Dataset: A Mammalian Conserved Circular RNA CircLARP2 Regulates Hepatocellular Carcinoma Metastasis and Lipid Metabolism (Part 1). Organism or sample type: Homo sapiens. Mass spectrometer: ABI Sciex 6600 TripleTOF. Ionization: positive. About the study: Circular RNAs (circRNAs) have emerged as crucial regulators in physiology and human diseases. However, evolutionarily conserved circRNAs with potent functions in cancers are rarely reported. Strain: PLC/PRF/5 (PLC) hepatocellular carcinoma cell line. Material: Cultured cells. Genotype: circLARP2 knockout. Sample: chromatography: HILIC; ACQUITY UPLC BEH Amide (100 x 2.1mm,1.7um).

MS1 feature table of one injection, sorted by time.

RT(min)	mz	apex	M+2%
7.81	283.018	9.8e3	-
7.81	188.175	8.1e3	-
7.81	145.048	7.4e3	-
7.81	464.233	7.4e3	-
7.81	386.997	6.9e3	-
7.81	285.168	6.4e3	-
7.81	373.207	4.3e3	-
7.81	250.092	3.6e3	-
7.81	1015.677	2.1e3	-
7.83	427.093	9.0e3	-
7.83	450.016	7.4e3	-
7.83	569.323	7.2e3	-
7.83	727.321	5.5e3	-
7.83	387.257	3.3e3	-
7.84	198.028	1.5e4	-
7.84	276.154	9.4e3	-
7.84	470.572	5.1e3	-
7.84	150.978	4.7e3	-
7.84	168.989	3.6e3	-
7.84	260.075	2.9e3	-
7.84	864.399	2.6e3	-
7.85	148.060	1.9e4	-
7.85	290.145	8.7e3	-
7.85	329.144	3.8e3	-
7.85	215.046	3.8e3	-
7.85	130.048	3.3e3	-
7.85	471.207	2.1e3	-
7.85	169.062	2.1e3	-
7.86	669.797	1.0e4	-
7.86	233.058	6.6e3	-
7.86	262.138	5.7e3	-
7.86	878.151	5.1e3	-
7.86	227.064	4.4e3	-
7.86	555.059	3.3e3	-
7.86	528.194	2.7e3	-
7.86	753.419	2.6e3	-
7.86	534.999	2.4e3	-
7.86	666.290	2.3e3	-
7.86	382.098	2.2e3	-
7.88	840.910	1.1e4	-
